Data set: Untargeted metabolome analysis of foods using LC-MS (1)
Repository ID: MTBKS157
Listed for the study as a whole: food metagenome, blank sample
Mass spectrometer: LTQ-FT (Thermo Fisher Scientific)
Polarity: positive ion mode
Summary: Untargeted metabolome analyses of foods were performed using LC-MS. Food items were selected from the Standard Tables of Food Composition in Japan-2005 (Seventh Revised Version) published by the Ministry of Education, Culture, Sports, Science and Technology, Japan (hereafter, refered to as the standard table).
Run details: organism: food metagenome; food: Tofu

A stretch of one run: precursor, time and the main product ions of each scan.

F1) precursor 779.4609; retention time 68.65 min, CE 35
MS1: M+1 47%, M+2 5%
strong (>30%): 365.3643 581.5075 720.2085
medium (5-30%): 580.8251 598.5140

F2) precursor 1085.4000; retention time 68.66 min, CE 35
strong (>30%): 420.2658 677.4590 943.8682 1045.5488

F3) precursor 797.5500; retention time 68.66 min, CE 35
strong (>30%): 423.4105 441.2750 599.2728
medium (5-30%): 405.3292 581.4539 617.0362

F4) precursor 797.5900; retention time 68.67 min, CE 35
strong (>30%): 423.3856 441.2622 599.4084
medium (5-30%): 405.4395 581.4015 598.7836 617.0005

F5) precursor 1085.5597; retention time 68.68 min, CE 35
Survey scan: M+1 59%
strong (>30%): 423.4233 567.1052 581.4604 725.2918 742.9811 923.1799
medium (5-30%): 405.4171 549.0416 566.3693 580.8412 584.8085 599.3461 724.6878 761.1219
weak (<5%): 441.3710 760.4791

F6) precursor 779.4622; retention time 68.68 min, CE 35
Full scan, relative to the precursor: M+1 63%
strong (>30%): 405.3444 422.9158 423.5192 581.3338
medium (5-30%): 229.2133 599.8588 663.2301

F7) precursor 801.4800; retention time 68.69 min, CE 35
strong (>30%): 423.4126 425.4813 441.3492 442.4358 443.2737 444.3865 583.4167 585.3762 600.2805 601.2515 602.2552 603.3337
medium (5-30%): 323.9525 424.6888 426.8065 460.8857 565.4654 581.1716 584.5281 619.4476 621.1498 781.4347

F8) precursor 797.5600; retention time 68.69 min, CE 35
strong (>30%): 423.4124 441.3263 599.2673
medium (5-30%): 405.2820 581.3755 617.0047

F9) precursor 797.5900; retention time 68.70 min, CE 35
strong (>30%): 423.4542 441.2773 599.2761
medium (5-30%): 405.3688 581.3172 617.0857

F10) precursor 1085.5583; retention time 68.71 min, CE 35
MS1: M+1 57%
strong (>30%): 423.3687 567.0973 581.3575 725.0952 742.8495 923.1771
medium (5-30%): 405.4847 548.9974 566.3062 584.8624 599.4447 760.6713

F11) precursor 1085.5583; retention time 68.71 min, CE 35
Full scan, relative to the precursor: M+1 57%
strong (>30%): 556.0669 808.6007 826.4338 840.5621 951.7012 1050.7378
medium (5-30%): 582.0829

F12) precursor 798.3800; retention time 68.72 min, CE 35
strong (>30%): 423.3259 441.3995 599.3589
medium (5-30%): 405.3313 581.3371 617.0443
